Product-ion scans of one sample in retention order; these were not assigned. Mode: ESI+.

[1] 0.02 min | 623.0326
mz: 204.976, 245.934, 269.937, 274.932, 289.942, 290.926, 291.941, 329.958, 331.954, 333.946, 351.960, 353.954, 373.968, 393.970, 395.960, 411.985, 413.977, 415.973, 416.959, 455.987, 457.983, 475.995, 477.988, 478.989, 540.004, 541.010, 558.016, 559.021, 623.032
height: 4, 4, 4, 4, 6, 4, 5, 6, 15, 3, 8, 7, 4, 23, 5, 4, 19, 14, 4, 19, 6, 23, 40, 5, 98, 14, 34, 4, 100

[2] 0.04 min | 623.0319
mz: 125.994, 247.932, 287.947, 289.944, 291.940, 309.954, 311.950, 329.960, 331.951, 333.947, 349.958, 351.959, 352.945, 353.958, 373.964, 391.973, 393.970, 395.961, 413.975, 415.974, 455.985, 457.977, 475.993, 477.989, 478.973, 540.005, 541.009, 558.018, 559.018, 623.032
height: 4, 4, 5, 8, 5, 4, 4, 4, 10, 6, 4, 9, 3, 5, 4, 5, 25, 5, 14, 17, 23, 7, 20, 41, 5, 99, 13, 37, 4, 100

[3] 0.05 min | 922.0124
mz: 198.918, 284.029, 301.103, 341.042, 789.990, 922.018
height: 5, 4, 6, 4, 4, 100

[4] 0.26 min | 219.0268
mz: 99.048, 102.059, 104.108, 116.111, 130.076, 130.098, 133.042, 144.103, 145.079, 145.110, 146.062, 146.110, 146.122, 147.124, 154.080, 158.076, 158.121, 159.120, 160.099, 161.105, 162.046, 174.052
height: 3, 5, 12, 3, 3, 5, 8, 100, 6, 14, 5, 8, 10, 4, 3, 5, 27, 4, 26, 3, 3, 6

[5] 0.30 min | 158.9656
mz: 96.090, 98.061, 98.102, 102.060, 102.095, 112.111, 114.096, 130.087, 140.110, 142.089
height: 20, 20, 87, 100, 22, 49, 58, 16, 28, 50

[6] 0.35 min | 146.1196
mz: 107.060, 121.078, 129.081, 132.063, 133.064, 144.106, 146.120
height: 28, 15, 22, 17, 41, 100, 62

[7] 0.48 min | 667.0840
mz: 169.989, 176.066, 191.049, 194.132, 213.119, 226.052, 226.161, 231.121, 276.088, 336.073, 359.028, 539.984, 621.778, 621.848, 621.922, 622.030, 622.944, 623.026
height: 8, 7, 6, 5, 6, 5, 5, 5, 5, 5, 5, 5, 12, 8, 17, 100, 6, 17

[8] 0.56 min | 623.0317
mz: 204.975, 245.938, 247.934, 248.983, 269.936, 285.955, 287.950, 289.942, 290.935, 291.941, 329.955, 331.954, 349.963, 351.966, 352.941, 353.953, 373.968, 393.973, 394.978, 395.967, 413.980, 415.974, 416.955, 455.987, 456.990, 457.980, 475.995, 477.988, 478.987, 494.009, 496.004, 540.006, 541.006, 558.015, 559.018, 623.033
height: 5, 5, 3, 4, 5, 3, 6, 8, 5, 7, 8, 12, 5, 8, 4, 9, 5, 25, 3, 5, 16, 20, 5, 25, 5, 6, 24, 41, 5, 3, 3, 100, 14, 32, 5, 97

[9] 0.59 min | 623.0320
mz: 204.979, 247.935, 269.944, 287.946, 289.941, 291.945, 292.923, 329.961, 331.953, 333.948, 349.970, 351.960, 352.945, 353.955, 373.963, 391.981, 393.970, 411.976, 413.978, 415.971, 455.984, 457.983, 475.996, 477.886, 477.989, 478.984, 540.006, 541.006, 558.018, 559.013, 623.031
height: 4, 5, 4, 6, 5, 4, 4, 5, 14, 4, 4, 11, 5, 7, 4, 6, 28, 4, 13, 16, 19, 10, 29, 5, 40, 6, 100, 14, 33, 5, 98

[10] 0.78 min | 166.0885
mz: 95.063, 102.053, 103.059, 104.061, 107.056, 111.054, 118.064, 118.085, 119.078, 120.083, 121.089
height: 5, 6, 84, 16, 4, 5, 4, 4, 7, 100, 5

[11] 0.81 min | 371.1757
mz: 96.091, 101.078, 117.073, 130.058, 133.101, 134.112, 135.121, 146.079, 147.091, 149.098, 151.114, 161.097, 162.097, 177.100, 179.108, 180.114, 189.054, 189.093, 190.098, 207.103, 231.081, 272.116, 290.114
height: 4, 4, 5, 5, 8, 5, 4, 5, 8, 5, 6, 35, 12, 5, 100, 12, 5, 51, 12, 79, 6, 4, 5

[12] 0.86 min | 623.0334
mz: 125.995, 204.975, 269.934, 287.947, 289.943, 290.928, 291.936, 292.925, 309.950, 311.949, 329.958, 331.952, 333.951, 349.964, 351.961, 352.940, 353.953, 373.964, 393.972, 395.962, 413.977, 415.973, 416.961, 455.987, 457.986, 475.994, 477.990, 478.987, 493.999, 540.006, 541.008, 558.015, 559.020, 623.032
height: 5, 3, 5, 3, 9, 5, 4, 3, 4, 5, 4, 13, 5, 4, 9, 4, 5, 5, 25, 5, 15, 14, 3, 22, 7, 20, 44, 7, 3, 100, 13, 34, 4, 93

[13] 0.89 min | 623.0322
mz: 125.995, 245.939, 248.982, 269.939, 287.945, 289.941, 290.927, 291.941, 331.955, 333.954, 351.958, 353.956, 354.937, 373.967, 391.975, 393.971, 395.965, 413.978, 415.971, 416.958, 455.987, 457.983, 475.994, 477.990, 478.980, 540.006, 541.008, 558.016, 559.023, 602.024, 623.034
height: 4, 4, 4, 6, 4, 8, 7, 4, 12, 4, 11, 6, 4, 5, 4, 24, 6, 16, 14, 4, 19, 8, 23, 43, 5, 100, 13, 37, 6, 4, 90

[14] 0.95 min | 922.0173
mz: 207.124, 304.056, 335.167, 393.155, 479.942, 922.019
height: 5, 5, 5, 5, 4, 100

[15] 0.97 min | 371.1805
mz: 101.015, 115.057, 129.065, 130.054, 133.103, 135.084, 135.123, 137.103, 143.087, 145.065, 146.076, 147.082, 149.104, 151.116, 161.098, 162.084, 162.098, 171.091, 177.087, 178.077, 179.108, 180.113, 189.093, 190.099, 191.064, 197.135, 206.120, 207.105, 208.110, 224.098, 224.125, 233.067, 238.077, 262.107, 290.146, 301.073
height: 3, 4, 5, 8, 11, 7, 5, 6, 5, 5, 4, 10, 7, 6, 50, 5, 8, 3, 7, 3, 100, 4, 61, 6, 4, 5, 7, 61, 9, 4, 5, 4, 4, 3, 3, 3

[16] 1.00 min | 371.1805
mz: 105.073, 107.090, 109.104, 123.119, 130.049, 133.103, 135.077, 143.065, 143.120, 146.071, 147.081, 149.105, 154.053, 155.015, 161.043, 161.096, 162.087, 177.097, 178.031, 178.079, 179.044, 179.109, 180.065, 180.114, 189.091, 190.097, 193.069, 206.124, 207.054, 207.103, 208.105, 238.079, 256.168, 344.007
height: 4, 2, 3, 2, 5, 11, 6, 2, 2, 3, 6, 7, 2, 2, 2, 32, 7, 3, 2, 5, 3, 100, 2, 8, 51, 8, 2, 3, 4, 48, 7, 2, 2, 3

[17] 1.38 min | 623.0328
mz: 125.995, 204.976, 248.978, 269.937, 287.948, 289.944, 290.928, 291.941, 311.948, 329.955, 331.952, 333.951, 351.957, 352.949, 353.952, 371.960, 373.961, 391.974, 393.968, 395.964, 411.984, 413.975, 415.973, 455.988, 457.984, 475.993, 477.989, 478.979, 540.006, 541.009, 558.017, 559.024, 623.031
height: 3, 3, 3, 5, 5, 9, 5, 4, 3, 3, 12, 4, 7, 4, 5, 3, 5, 4, 25, 4, 3, 15, 15, 25, 6, 22, 42, 5, 100, 11, 30, 4, 85

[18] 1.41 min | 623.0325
mz: 125.994, 245.941, 269.939, 287.949, 289.944, 290.928, 291.939, 309.953, 311.947, 329.960, 331.951, 333.953, 349.971, 351.956, 352.947, 353.957, 371.967, 373.963, 391.980, 393.968, 395.964, 411.979, 413.976, 415.972, 416.966, 455.986, 457.978, 475.993, 477.988, 478.991, 494.006, 540.006, 541.010, 558.016, 623.032
height: 6, 4, 6, 6, 9, 7, 4, 4, 4, 5, 15, 5, 5, 10, 5, 4, 4, 6, 4, 25, 5, 5, 19, 15, 4, 26, 6, 30, 45, 5, 4, 100, 12, 36, 97

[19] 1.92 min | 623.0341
mz: 125.996, 245.941, 247.933, 269.937, 274.935, 287.948, 289.945, 290.925, 291.945, 292.924, 311.946, 329.956, 331.954, 351.960, 353.957, 371.968, 373.962, 391.981, 393.971, 395.966, 411.986, 413.976, 415.976, 455.986, 457.986, 475.994, 476.999, 477.989, 478.979, 540.006, 541.008, 558.018, 559.018, 623.032
height: 4, 3, 4, 5, 3, 5, 9, 4, 5, 4, 5, 4, 12, 10, 4, 4, 4, 3, 27, 5, 5, 15, 15, 20, 7, 23, 3, 42, 5, 100, 11, 36, 3, 91

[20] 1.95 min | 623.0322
mz: 125.995, 204.974, 245.938, 269.936, 287.948, 289.947, 290.927, 291.938, 311.947, 329.957, 331.956, 333.949, 351.961, 352.948, 353.955, 354.940, 373.968, 393.968, 395.962, 413.978, 414.969, 415.970, 455.989, 457.986, 475.994, 477.990, 478.988, 494.006, 540.006, 541.006, 558.018, 559.017, 623.033
height: 5, 4, 4, 5, 6, 7, 5, 6, 5, 6, 16, 4, 10, 4, 6, 3, 4, 25, 4, 18, 3, 12, 24, 9, 25, 45, 5, 4, 100, 10, 40, 4, 93

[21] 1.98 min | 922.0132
mz: 175.060, 175.123, 303.170, 922.007
height: 5, 12, 5, 100

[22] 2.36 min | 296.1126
mz: 119.089, 129.070, 132.056, 144.047, 147.083, 148.087, 149.094, 175.076, 176.084, 177.086, 181.108, 203.071, 204.098, 205.097, 208.097, 245.221, 250.110
height: 27, 2, 2, 2, 100, 19, 3, 59, 6, 2, 2, 8, 9, 2, 2, 3, 7

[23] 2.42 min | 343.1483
mz: 102.062, 109.072, 130.053, 131.055, 137.062, 138.068, 147.079, 165.056, 166.062, 167.067, 182.081, 183.080, 203.069, 248.092, 266.108
height: 7, 4, 22, 2, 65, 7, 3, 100, 7, 3, 13, 3, 2, 5, 5

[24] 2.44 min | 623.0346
mz: 204.973, 269.937, 274.932, 287.949, 289.941, 290.928, 291.939, 311.946, 329.956, 331.957, 333.949, 351.957, 352.945, 353.952, 373.966, 391.977, 393.968, 395.965, 411.979, 413.975, 414.959, 415.972, 416.957, 455.986, 457.981, 475.993, 477.990, 478.989, 540.007, 541.003, 542.011, 558.017, 559.017, 602.025, 623.033
height: 5, 7, 4, 4, 9, 5, 6, 5, 5, 12, 5, 12, 4, 5, 6, 5, 25, 3, 5, 17, 4, 18, 5, 20, 8, 25, 44, 6, 100, 12, 4, 35, 5, 4, 100

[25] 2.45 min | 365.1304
mz: 112.079, 123.051, 126.026, 133.107, 134.112, 135.083, 147.059, 147.081, 151.055, 152.032, 161.103, 165.065, 169.058, 175.079, 188.108, 192.043, 203.072, 205.022, 205.051, 208.035, 218.080, 219.065, 223.056, 237.073, 238.078, 289.121, 305.118, 318.084, 319.134, 320.110, 321.100, 328.134, 333.090, 348.104, 349.101, 365.132
height: 3, 7, 5, 3, 4, 6, 3, 4, 11, 13, 6, 4, 6, 7, 4, 3, 8, 4, 19, 4, 35, 15, 4, 100, 16, 4, 12, 3, 6, 60, 6, 3, 7, 34, 6, 81

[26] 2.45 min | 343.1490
mz: 102.055, 109.066, 129.067, 130.053, 137.062, 138.067, 147.080, 150.096, 165.056, 166.061, 182.084, 220.099, 248.093, 266.106, 267.099
height: 7, 2, 3, 17, 67, 5, 6, 2, 100, 13, 19, 5, 7, 6, 3

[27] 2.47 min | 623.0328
mz: 204.975, 247.930, 269.936, 287.947, 289.944, 290.930, 291.939, 311.950, 329.958, 331.955, 333.946, 351.959, 352.947, 353.956, 373.961, 393.970, 395.966, 413.974, 415.973, 416.965, 455.986, 457.986, 475.925, 475.994, 477.989, 478.992, 494.003, 540.006, 541.007, 558.015, 559.013, 623.031
height: 4, 3, 5, 5, 7, 6, 5, 4, 4, 11, 3, 8, 5, 5, 4, 26, 5, 16, 13, 4, 20, 6, 4, 24, 33, 6, 3, 100, 12, 34, 4, 81

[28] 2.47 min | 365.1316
mz: 123.051, 126.055, 131.089, 136.062, 138.015, 147.082, 151.053, 152.039, 162.029, 169.063, 173.083, 179.070, 180.035, 186.111, 187.067, 189.097, 192.074, 205.050, 218.080, 219.066, 220.076, 221.078, 227.120, 237.072, 238.053, 288.085, 305.115, 307.128, 320.107, 321.086, 321.115, 330.176, 348.097, 349.088, 349.118, 365.127
height: 13, 5, 11, 5, 5, 8, 8, 6, 9, 13, 6, 8, 7, 5, 5, 7, 5, 15, 32, 10, 6, 7, 6, 100, 9, 5, 7, 6, 43, 10, 13, 5, 23, 7, 6, 67

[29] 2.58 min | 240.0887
mz: 107.079, 119.090, 120.087, 132.060, 135.080, 137.060, 137.097, 147.054, 147.083, 148.089, 151.071, 165.061, 165.092, 175.045, 175.079, 176.077, 193.048, 193.088, 198.101
height: 6, 40, 5, 7, 7, 45, 11, 8, 100, 5, 8, 24, 6, 6, 17, 7, 5, 14, 7

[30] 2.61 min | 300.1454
mz: 107.083, 108.964, 117.077, 118.080, 119.090, 120.092, 121.103, 132.067, 135.083, 147.082, 147.117, 148.086, 149.098, 150.095, 151.076, 159.086, 163.081, 164.082, 165.085, 175.077, 176.070, 176.108, 204.103, 205.086, 207.117, 232.092, 250.108, 252.118
height: 3, 2, 6, 4, 30, 2, 3, 2, 8, 100, 3, 14, 15, 2, 3, 3, 3, 2, 2, 12, 3, 6, 2, 4, 2, 5, 8, 3

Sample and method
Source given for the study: animalia
Acquired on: maXis
Preparation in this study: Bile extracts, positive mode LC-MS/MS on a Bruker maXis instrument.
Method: positive mode LC-MS/MS, maXis
Material: bile
Dataset: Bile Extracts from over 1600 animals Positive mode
